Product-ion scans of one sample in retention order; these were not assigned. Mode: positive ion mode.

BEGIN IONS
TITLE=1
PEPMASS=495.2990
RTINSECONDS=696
495.2991 100
493.3815 2
493.2972 2
493.1978 1
476.3233 1
475.2837 1
474.3270 1
465.0617 1
455.3520 1
453.9974 1
430.8629 1
428.1694 1
391.2160 1
373.1255 1
367.3194 1
343.0670 1
339.2769 1
305.1533 1
272.1997 1
269.8347 1
242.2881 1
184.0730 1
END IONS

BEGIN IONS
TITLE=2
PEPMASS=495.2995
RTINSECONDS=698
495.2981 100
493.3474 1
493.3072 1
493.2386 1
488.9319 1
477.1672 1
462.2786 1
452.4534 1
433.3290 1
414.3395 1
410.1903 1
363.4240 2
354.0717 1
317.0692 1
312.8381 1
311.7341 1
233.1513 1
229.0701 1
227.1806 1
199.9954 1
184.1231 1
184.0761 2
END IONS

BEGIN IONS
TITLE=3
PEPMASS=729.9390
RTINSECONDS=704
686.4375 11
685.4352 20
573.5258 11
572.5231 100
566.5513 5
555.5129 14
554.5131 55
548.5486 15
536.5134 13
518.4838 5
407.1715 9
300.2901 8
282.2802 43
270.2798 6
265.2704 10
264.2693 36
204.0850 40
186.0774 12
184.0740 29
144.0664 10
138.0549 16
126.0546 6
END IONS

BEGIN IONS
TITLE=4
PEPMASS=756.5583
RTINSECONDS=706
756.5605 100
727.3502 1
708.5708 1
694.0652 1
594.5096 1
576.5012 1
576.4578 1
551.4940 1
528.3795 1
505.3298 1
502.3227 2
498.3830 1
401.2303 1
366.1086 1
362.2749 1
276.0458 1
215.0498 1
185.0701 1
184.0722 18
157.1045 1
124.9996 2
115.0376 1
END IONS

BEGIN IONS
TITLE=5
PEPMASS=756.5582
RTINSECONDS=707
756.5584 100
754.5426 1
754.4460 1
754.1195 1
752.5028 1
739.4842 1
735.9365 1
590.9318 1
512.3260 1
506.3153 1
502.3332 2
483.3327 1
476.3021 1
384.6541 1
339.2766 1
304.0808 1
260.7678 1
194.1260 1
186.1254 1
186.0787 1
185.0780 2
184.0734 15
END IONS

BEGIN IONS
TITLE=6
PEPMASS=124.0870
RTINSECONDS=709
124.0867 100
107.0600 2
END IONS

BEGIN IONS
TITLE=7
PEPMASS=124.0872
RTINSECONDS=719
124.0872 100
124.0402 8
123.9672 4
123.8399 2
123.0937 21
END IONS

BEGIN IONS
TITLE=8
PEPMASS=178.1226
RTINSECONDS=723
178.1203 100
161.0800 7
150.1019 5
136.0859 9
119.0500 12
END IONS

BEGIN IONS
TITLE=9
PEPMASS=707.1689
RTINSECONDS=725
707.1680 100
705.1733 2
704.8450 3
704.5002 3
699.5007 2
679.4673 1
563.4979 2
432.0918 1
373.1021 3
372.1006 4
371.1008 5
360.0300 2
357.0689 2
356.0702 3
305.8733 1
301.0589 1
299.0628 2
297.0818 2
285.0148 2
225.0619 1
223.0624 2
184.0742 5
END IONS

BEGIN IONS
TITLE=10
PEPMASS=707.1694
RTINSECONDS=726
707.1676 100
705.5828 3
705.4057 2
705.1745 2
704.8431 2
704.5406 2
563.5032 3
467.3057 2
447.1243 2
446.1168 2
372.1034 4
357.0753 2
356.0680 3
355.0718 2
325.2146 3
300.0713 2
299.0608 2
285.0123 2
225.0487 5
224.0676 2
185.0774 3
184.0754 10
END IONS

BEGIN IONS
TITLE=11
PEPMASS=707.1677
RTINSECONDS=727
707.1651 100
705.5790 8
705.4949 4
704.8335 11
704.5002 11
703.5570 5
684.0427 4
613.9909 5
542.5281 6
525.3642 6
447.2964 5
389.2536 5
375.1076 4
373.1083 10
287.1969 5
227.0385 6
218.1536 4
185.0836 11
184.0733 23
167.0528 5
157.1009 6
81.0686 4
END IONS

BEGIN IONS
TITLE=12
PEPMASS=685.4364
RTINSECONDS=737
685.4372 100
683.4474 5
683.3834 3
682.6358 3
618.7149 3
594.9777 4
576.1574 3
534.1420 3
379.2576 4
359.0447 4
299.1050 3
283.1438 3
204.0927 3
185.0800 3
184.0720 20
124.9962 6
118.0758 3
117.0897 4
115.0743 7
108.0865 3
99.0709 3
87.0471 3
END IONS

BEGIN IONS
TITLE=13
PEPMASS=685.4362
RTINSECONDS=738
685.4330 100
683.4885 4
642.1330 3
452.8324 3
411.0299 3
409.3192 4
374.2885 3
366.1350 3
360.0420 3
347.2467 3
291.2128 7
225.0509 3
213.1703 3
204.0819 3
195.1484 3
184.0766 16
176.1434 7
175.1327 4
166.1276 4
126.0581 3
117.0911 13
79.0662 3
END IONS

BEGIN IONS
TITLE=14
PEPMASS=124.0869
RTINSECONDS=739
124.0884 100
83.0597 7
END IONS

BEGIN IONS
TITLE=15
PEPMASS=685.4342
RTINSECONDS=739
685.4352 100
683.3956 2
683.3536 2
671.1450 2
657.4801 3
653.1443 3
630.8989 2
486.8765 2
457.2013 2
425.3042 2
378.2348 2
299.1461 2
290.0824 2
233.1738 2
216.1508 2
204.1588 3
204.0833 2
195.1454 4
184.0729 13
175.1364 3
99.0791 5
87.0238 2
END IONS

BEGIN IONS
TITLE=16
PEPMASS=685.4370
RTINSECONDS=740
685.4389 100
671.7007 2
621.3322 1
517.1249 2
358.9716 2
351.2627 1
291.2221 2
262.1917 2
233.1756 3
219.1260 2
204.1472 2
193.1516 2
184.0739 15
175.1337 2
173.1171 2
166.1289 2
120.0766 2
117.0930 4
115.0752 2
108.0877 3
99.0809 2
76.0480 1
END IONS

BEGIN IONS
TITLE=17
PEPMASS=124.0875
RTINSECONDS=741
124.0875 100
83.0597 3
END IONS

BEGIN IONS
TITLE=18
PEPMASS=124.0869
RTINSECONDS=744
124.0859 100
96.0482 3
END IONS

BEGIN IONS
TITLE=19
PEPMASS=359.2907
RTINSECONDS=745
359.2922 100
290.2180 7
264.2639 9
187.0339 5
185.0947 8
184.0752 6
160.0377 5
130.0480 7
END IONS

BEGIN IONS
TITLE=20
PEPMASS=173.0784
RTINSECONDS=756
173.0804 100
171.0985 7
135.1117 8
130.0598 27
128.0486 15
112.0746 9
88.0528 7
END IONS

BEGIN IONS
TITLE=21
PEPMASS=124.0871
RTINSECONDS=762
124.0871 100
84.0457 1
END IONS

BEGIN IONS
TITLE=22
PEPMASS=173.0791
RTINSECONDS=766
173.0801 100
145.0720 8
128.0443 15
END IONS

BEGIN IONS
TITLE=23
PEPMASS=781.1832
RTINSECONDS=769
781.1928 100
779.5645 7
779.4880 6
778.2408 7
726.8288 4
726.4781 9
726.1690 22
725.8433 15
725.4919 22
697.4492 4
672.4565 4
449.1118 4
447.1160 7
386.2867 5
359.0284 4
357.0763 9
303.2179 5
299.0648 6
223.0668 7
185.0865 4
184.0750 12
94.9685 5
END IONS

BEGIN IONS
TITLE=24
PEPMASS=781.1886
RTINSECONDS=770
781.1893 100
778.5766 8
760.0804 10
726.4942 11
726.1675 21
725.8465 34
725.5015 32
702.4155 11
635.1554 7
498.3175 8
445.1327 9
442.2071 10
408.0920 9
371.1048 11
357.0736 10
355.0266 8
325.1853 8
300.0642 8
283.1940 7
225.0428 18
184.0725 49
175.1393 7
END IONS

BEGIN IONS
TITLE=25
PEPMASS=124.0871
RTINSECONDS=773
124.1594 1
124.0875 100
124.0602 3
124.0410 8
123.9651 3
123.0911 16
123.0555 4
END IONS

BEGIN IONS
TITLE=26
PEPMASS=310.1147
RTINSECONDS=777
303.2303 64
292.1090 40
285.2769 19
275.1064 53
274.0923 100
270.9659 34
268.1490 34
251.0674 39
215.0620 32
214.0661 39
205.0815 34
197.0501 58
170.0440 45
167.0415 56
166.0475 29
154.0492 23
153.1228 31
147.0047 52
136.0704 18
124.0902 86
121.0255 37
END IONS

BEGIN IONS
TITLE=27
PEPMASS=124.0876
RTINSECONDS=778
124.1165 2
124.0880 100
124.0389 8
123.9706 4
123.0906 10
END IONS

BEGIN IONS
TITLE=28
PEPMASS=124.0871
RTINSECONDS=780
124.0881 100
83.0584 5
END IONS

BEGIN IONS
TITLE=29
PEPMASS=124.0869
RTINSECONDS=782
124.0881 100
78.0308 2
END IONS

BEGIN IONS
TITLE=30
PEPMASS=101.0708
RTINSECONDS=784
101.0708 100
100.0727 8
END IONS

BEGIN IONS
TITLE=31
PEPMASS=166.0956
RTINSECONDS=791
166.0953 100
149.0638 9
148.0857 11
125.0809 12
124.0870 73
121.0828 10
120.9852 11
120.0824 19
END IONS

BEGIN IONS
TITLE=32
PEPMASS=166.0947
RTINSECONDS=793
166.0953 100
151.0150 18
124.0867 43
121.0827 10
120.0802 33
END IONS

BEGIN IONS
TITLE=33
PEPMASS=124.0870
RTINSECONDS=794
124.0867 100
107.0595 2
END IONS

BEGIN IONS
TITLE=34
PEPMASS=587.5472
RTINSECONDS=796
587.5491 100
585.5020 13
585.2659 4
584.5009 14
301.1520 3
300.1403 17
299.1394 83
272.1517 3
264.2717 2
225.1027 2
224.0974 2
211.1258 2
END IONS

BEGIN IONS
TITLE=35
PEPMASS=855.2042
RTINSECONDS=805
855.2033 100
853.3799 3
852.2419 7
852.1553 3
851.2362 4
817.2161 3
744.8284 3
499.0121 4
445.1130 7
430.0886 5
373.0995 6
372.1005 7
371.0962 7
359.0280 3
357.0833 4
356.0776 5
355.0687 7
300.0878 3
299.0577 3
268.9833 4
258.1704 3
229.0413 5
END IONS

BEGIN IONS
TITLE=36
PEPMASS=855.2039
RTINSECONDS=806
855.2118 100
852.6755 7
852.3172 8
848.1143 7
840.3689 9
745.1850 7
725.5435 14
549.4061 7
429.0946 9
375.2834 7
360.0261 9
359.0287 10
356.0771 10
346.3363 8
300.0629 6
299.0620 17
297.0773 10
286.0029 8
226.9341 6
212.0114 7
205.0472 7
75.0456 8
END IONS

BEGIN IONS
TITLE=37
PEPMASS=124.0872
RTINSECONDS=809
124.0873 100
82.9394 2
END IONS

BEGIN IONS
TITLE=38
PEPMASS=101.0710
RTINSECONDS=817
101.0700 100
100.9378 6
100.1116 7
100.0709 9
END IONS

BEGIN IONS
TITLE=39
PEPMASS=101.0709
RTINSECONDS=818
101.0729 100
100.0757 4
END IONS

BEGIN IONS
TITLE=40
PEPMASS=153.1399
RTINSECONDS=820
153.1410 100
124.0830 22
END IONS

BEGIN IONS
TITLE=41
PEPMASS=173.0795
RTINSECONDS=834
173.0789 100
156.0256 10
130.0546 10
128.0445 9
86.0941 9
END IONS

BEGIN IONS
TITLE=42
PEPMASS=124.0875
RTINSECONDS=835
124.0868 100
76.0915 2
END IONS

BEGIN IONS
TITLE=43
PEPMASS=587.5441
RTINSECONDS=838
587.5407 91
585.5333 3
585.4868 4
585.2487 6
584.2359 3
573.5461 4
415.2463 4
412.1260 4
377.2727 3
301.1422 10
300.1378 24
299.1385 100
271.1472 6
271.1041 3
269.1778 3
239.1227 3
236.9265 3
225.1018 3
210.1218 3
197.9830 3
133.1052 3
110.1074 4
END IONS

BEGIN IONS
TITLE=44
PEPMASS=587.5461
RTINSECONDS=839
587.5426 100
585.8528 3
585.4967 4
584.0602 4
567.5488 4
566.5802 4
555.4005 4
328.2860 4
300.1418 12
299.1400 87
284.1247 3
272.1481 4
271.1467 4
257.1254 4
242.1304 4
240.1227 11
227.9365 4
226.9554 3
212.1320 5
209.1141 3
205.0814 4
186.0908 4
END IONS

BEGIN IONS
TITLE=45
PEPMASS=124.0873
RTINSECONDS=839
124.0867 100
107.0626 2
END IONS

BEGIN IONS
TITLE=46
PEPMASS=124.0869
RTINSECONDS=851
124.0868 100
83.0631 2
END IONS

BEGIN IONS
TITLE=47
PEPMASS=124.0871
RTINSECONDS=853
124.0867 100
124.0366 1
124.0193 2
123.9568 1
123.0911 10
123.0544 2
END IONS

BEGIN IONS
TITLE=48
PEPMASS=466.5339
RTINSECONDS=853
466.5356 100
464.7300 2
464.3484 6
464.1358 4
463.8212 3
463.3349 3
463.0060 2
452.1166 4
395.2803 3
223.8821 4
83.0858 6
END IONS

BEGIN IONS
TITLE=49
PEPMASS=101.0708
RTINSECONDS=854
101.1080 6
101.0706 100
END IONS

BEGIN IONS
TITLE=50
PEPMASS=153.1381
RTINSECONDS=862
153.1398 100
153.1075 11
153.0794 8
152.1180 11
END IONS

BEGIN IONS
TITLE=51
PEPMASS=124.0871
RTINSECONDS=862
124.0872 100
124.0538 4
123.9579 2
123.0908 14
END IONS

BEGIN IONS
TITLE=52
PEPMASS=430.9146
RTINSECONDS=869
429.3733 8
429.3135 12
429.2816 22
428.3073 15
367.1043 5
364.9908 7
362.9308 12
298.0329 7
292.1374 6
244.1407 8
229.0103 9
227.9554 5
226.9503 100
226.8622 4
226.8024 4
216.9222 6
168.0585 12
165.0912 9
163.0042 10
158.9620 11
108.0413 8
90.9749 8
END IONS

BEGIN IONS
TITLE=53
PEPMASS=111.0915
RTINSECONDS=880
111.0923 100
97.0125 5
END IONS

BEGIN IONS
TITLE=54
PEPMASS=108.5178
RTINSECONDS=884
107.0163 33
105.0163 14
97.0118 37
96.0090 100
88.0051 28
87.0031 10
END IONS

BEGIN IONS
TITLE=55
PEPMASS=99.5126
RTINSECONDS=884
98.0078 24
97.0380 5
97.0092 100
96.0104 18
92.9452 4
89.9516 8
89.0030 7
88.0051 32
87.0045 17
78.9971 8
74.9271 5
74.9019 7
END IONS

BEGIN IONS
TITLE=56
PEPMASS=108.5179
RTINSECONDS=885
107.0122 21
106.0147 54
105.0188 29
101.0105 18
99.0113 18
98.0156 26
97.0102 44
90.0078 20
88.0052 28
87.0053 100
86.0953 20
86.0074 48
77.9956 28
END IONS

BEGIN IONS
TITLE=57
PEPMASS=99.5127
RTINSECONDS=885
98.0071 8
97.0105 100
96.0101 25
94.9410 7
88.0053 41
87.0011 12
END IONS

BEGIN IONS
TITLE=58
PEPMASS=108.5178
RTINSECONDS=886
105.0154 13
100.9462 13
98.0815 5
98.0144 59
96.0102 57
95.9901 11
95.0074 5
87.0039 100
86.9698 17
77.9983 10
END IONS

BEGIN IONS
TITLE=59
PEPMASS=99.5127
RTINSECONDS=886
98.0073 25
97.0093 100
96.0097 23
87.0038 27
86.0061 9
83.9963 10
77.9965 5
END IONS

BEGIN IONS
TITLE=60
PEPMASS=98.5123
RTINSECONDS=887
97.0118 53
96.0091 100
95.0142 15
89.0080 4
87.0048 36
86.0101 10
END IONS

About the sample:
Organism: Mus musculus
Mass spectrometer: maXis
Strain: C57Bl/6
Antibiotics: ampicillin, vancomycin, neomycin, metronidazole
Treatment: high-fat diet
Extract: ethanol-water (9:1)
Time: 11 months
Material: feces
Health: NASH, obesity, HCC,CD8KO, ABX
Genotype: Cd8a knockout
Method: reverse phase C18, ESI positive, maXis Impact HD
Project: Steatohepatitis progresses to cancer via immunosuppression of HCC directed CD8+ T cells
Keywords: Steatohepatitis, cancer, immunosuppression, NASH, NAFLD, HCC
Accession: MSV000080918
